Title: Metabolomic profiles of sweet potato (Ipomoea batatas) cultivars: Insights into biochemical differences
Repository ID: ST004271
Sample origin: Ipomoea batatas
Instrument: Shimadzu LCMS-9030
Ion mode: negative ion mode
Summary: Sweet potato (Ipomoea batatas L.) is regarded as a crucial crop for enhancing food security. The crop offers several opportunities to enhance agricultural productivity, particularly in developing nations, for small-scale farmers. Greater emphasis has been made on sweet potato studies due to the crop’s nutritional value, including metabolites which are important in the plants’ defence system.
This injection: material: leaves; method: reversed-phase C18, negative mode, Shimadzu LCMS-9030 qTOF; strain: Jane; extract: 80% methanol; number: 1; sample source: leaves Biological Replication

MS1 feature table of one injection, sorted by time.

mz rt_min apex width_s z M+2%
353.3897 2.97 2.0e3 2 - -
191.1342 2.97 1.8e3 1 - -
353.6220 2.97 1.3e3 3 - -
135.0090 2.97 1.3e3 2 - -
353.0468 2.97 1.0e3 2 - -
707.4620 2.97 2.7e3 3 - -
708.0999 2.97 1.8e3 5 2 -
353.9445 2.97 1.4e3 4 - -
708.5536 2.97 1.3e3 3 2 -
353.6571 2.98 2.0e3 2 - -
708.6382 2.98 1.5e3 1 - -
708.0424 2.98 1.3e3 3 - -
353.5969 2.99 1.7e3 3 - -
708.4514 2.99 9.6e2 2 - -
708.4154 2.99 1.5e3 2 - -
473.0405 3.00 2.0e3 28 - -
707.9039 3.00 1.4e3 1 - -
533.1308 3.00 2.6e3 12 - -
707.4841 3.00 2.2e3 4 3 -
696.1879 3.00 1.7e3 12 - -
353.6782 3.00 1.3e3 5 3 -
707.6838 3.00 1.2e3 3 - -
708.6152 3.00 2.0e3 1 - -
354.5138 3.00 1.6e3 21 - -
355.2305 3.00 9.4e2 9 - -
709.3352 3.01 2.3e3 4 - -
353.2889 3.01 9.8e2 2 - -
708.3131 3.01 2.2e3 2 - -
354.0538 3.01 1.6e3 4 - -
353.0408 3.01 1.7e3 3 - -
730.3304 3.01 1.2e3 3 - -
707.4511 3.02 1.5e3 10 - -
353.5787 3.02 1.5e3 1 - -
708.0251 3.02 2.1e3 2 - -
353.6972 3.02 1.8e3 4 - -
708.4539 3.02 1.5e3 2 - -
710.3098 3.02 1.1e3 3 - -
709.4952 3.02 1.5e3 2 - -
708.4114 3.03 2.3e3 1 - -
707.5867 3.03 1.2e3 2 - -
708.9353 3.03 1.7e3 5 - -
353.6504 3.03 1.6e3 7 - -
707.8632 3.04 2.4e3 2 - -
353.9236 3.04 1.9e3 9 - -
352.0815 3.04 9.4e2 2 - -
707.9569 3.04 2.0e3 4 - -
707.8416 3.04 1.9e3 2 - -
353.8142 3.04 1.3e3 5 - -
353.0090 3.04 3.2e3 7 - -
708.3261 3.05 3.4e3 2 - -
353.6633 3.05 1.4e3 6 - -
729.3049 3.06 2.2e3 6 - -
708.0624 3.06 1.4e3 2 - -
708.6735 3.06 1.1e3 5 - -
389.0646 3.06 1.7e3 17 - -
355.2305 3.06 9.4e2 9 - -
709.3295 3.07 2.0e3 4 - -
557.0938 3.07 9.9e2 23 - -
353.7595 3.07 1.4e3 3 - -
707.1184 3.07 1.1e3 4 - -
436.0735 3.08 9.8e2 21 - -
707.6014 3.08 1.8e3 1 2 -
710.0621 3.08 1.1e3 4 - -
391.0438 3.08 1.0e3 4 - -
707.6370 3.08 1.0e3 1 - -
707.5498 3.09 1.8e3 2 - -
354.0539 3.09 1.7e3 5 - -
353.4430 3.09 1.2e3 9 - -
353.0217 3.09 3.6e3 3 - -
729.3434 3.09 1.6e3 11 - -
707.8031 3.09 1.4e3 3 - -
709.8367 3.09 9.6e2 6 - -
707.6471 3.09 1.9e3 9 3 -
744.6310 3.10 1.4e3 19 - -
710.0914 3.10 1.1e3 3 - -
708.9589 3.11 3.6e3 7 - -
354.6598 3.11 1.4e3 16 2 -
353.8139 3.11 1.1e3 1 - -
353.2886 3.11 1.1e3 2 - -
354.2550 3.11 1.5e3 22 - -
707.0966 3.11 1.0e3 3 - -
763.1052 3.11 1.0e3 15 - -
707.0441 3.11 9.7e2 1 - -
709.0877 3.11 3.4e3 3 - -
709.1247 3.12 2.0e3 4 - -
709.2777 3.12 9.4e2 6 - -
710.1408 3.12 1.7e3 4 - -
353.6220 3.12 1.6e3 2 - -
747.1435 3.12 1.0e3 17 - -
708.1128 3.12 2.5e3 7 - -
354.3256 3.12 1.7e3 21 - -
730.3272 3.12 1.2e3 2 - -
709.6596 3.12 1.0e3 4 - -
709.3240 3.13 2.7e3 2 - -
354.3894 3.13 1.7e3 21 - -
354.4836 3.13 1.5e3 22 - -
708.0797 3.14 3.5e3 1 - -
707.9049 3.14 2.9e3 8 - -
353.6996 3.14 2.3e3 8 - -
352.0772 3.14 1.4e3 17 - -
354.1857 3.14 1.7e3 12 - -
707.6681 3.14 1.6e3 9 - -
707.1144 3.14 1.0e3 2 - -
385.0777 3.14 9.9e2 20 - -
353.6787 3.15 2.0e3 13 3 -
353.4294 3.15 1.5e3 13 - -
709.7730 3.15 1.2e3 3 - -
353.9450 3.15 2.4e3 13 3 -
708.6160 3.15 2.1e3 6 - -
709.3676 3.15 1.8e3 14 - -
709.4076 3.15 1.7e3 12 2 -
707.9387 3.15 1.7e3 11 - -
353.8137 3.15 1.5e3 4 - -
707.4138 3.15 1.3e3 10 - -
709.5612 3.15 2.7e3 2 - -
707.8774 3.15 2.5e3 5 - -
707.7793 3.15 2.5e3 8 - -
353.6211 3.15 2.5e3 5 - -
353.3303 3.15 2.5e3 19 - -
762.1039 3.15 2.0e3 19 - -
354.4577 3.15 1.5e3 22 3 -
354.8127 3.15 1.1e3 21 - -
354.0586 3.15 1.0e3 11 - -
353.5096 3.16 3.0e3 11 - -
354.3446 3.16 2.0e3 21 - -
354.4329 3.16 1.9e3 18 - -
709.9568 3.16 1.2e3 6 - -
353.3896 3.16 3.0e3 12 - -
708.7686 3.16 2.6e3 12 - -
707.7455 3.16 2.2e3 12 - -
708.8356 3.16 2.1e3 9 - -
325.0932 3.16 1.7e3 17 1 -
707.4299 3.16 1.5e3 6 - -
354.2314 3.17 2.4e3 23 - -
353.5261 3.17 2.0e3 6 - -
353.8977 3.17 1.6e3 8 - -
708.7071 3.17 1.6e3 6 - -
354.1678 3.17 9.4e2 9 - -
354.2082 3.17 2.9e3 24 - -
707.6118 3.17 2.7e3 3 - -
707.5559 3.17 2.3e3 2 2 -
710.1179 3.17 1.9e3 2 - -
353.9669 3.17 1.8e3 10 - -
709.6998 3.17 1.0e3 10 - -
707.9914 3.17 2.9e3 8 - -
353.4849 3.17 2.7e3 17 - -
708.9332 3.17 2.5e3 8 - -
708.0211 3.17 2.3e3 8 2 -
708.6783 3.17 1.5e3 7 - -
710.0621 3.17 1.4e3 7 - -
556.5922 3.17 1.3e3 12 - -
353.5539 3.18 2.8e3 16 - -
708.4593 3.18 2.6e3 7 - -
354.4106 3.18 2.1e3 13 - -
354.3659 3.18 1.8e3 23 - -
708.9022 3.18 3.1e3 10 - -
708.5509 3.18 2.3e3 10 - -
354.3019 3.18 2.0e3 22 3 -
710.0300 3.18 1.9e3 4 - -
354.5404 3.18 1.3e3 17 - -
354.6895 3.18 1.3e3 19 - -
708.7363 3.18 1.2e3 4 - -
355.1798 3.18 1.1e3 12 3 -
452.0632 3.18 3.4e3 13 - -
353.5778 3.18 3.2e3 11 - -
353.5965 3.18 3.0e3 8 - -
709.1204 3.18 2.8e3 13 - -
707.5279 3.18 1.9e3 6 - -
709.4920 3.18 1.7e3 13 - -
710.6008 3.18 1.3e3 5 - -
707.5764 3.19 2.8e3 3 - -
708.8031 3.19 2.8e3 6 - -
708.8651 3.19 2.8e3 10 - -
353.4576 3.19 2.2e3 19 - -
353.9235 3.19 1.7e3 8 - -
707.8062 3.19 3.2e3 2 - -
708.4894 3.19 2.2e3 8 - -
708.4272 3.19 2.2e3 4 - -
709.5505 3.19 2.0e3 1 - -
353.4156 3.19 1.7e3 14 - -
354.8667 3.19 1.1e3 18 - -
730.3470 3.19 9.4e2 2 - -
708.5838 3.20 2.2e3 7 - -
355.2053 3.20 1.4e3 22 - -
709.6640 3.20 1.2e3 3 - -
709.7765 3.20 1.1e3 6 - -
353.7654 3.20 2.1e3 9 - -
353.9888 3.20 1.6e3 10 - -
354.7198 3.20 1.2e3 21 - -
354.8399 3.20 1.0e3 18 - -
709.3103 3.20 3.4e3 2 1 -
354.7483 3.20 1.6e3 5 - -
453.0598 3.20 1.3e3 13 - -
709.7385 3.20 1.1e3 4 - -
708.9927 3.21 2.9e3 8 1 -
707.8443 3.21 2.7e3 7 - -
658.1572 3.21 2.4e3 10 - -
732.1734 3.21 2.1e3 14 - -
709.4516 3.21 1.7e3 10 - -
707.4688 3.21 1.5e3 8 - -
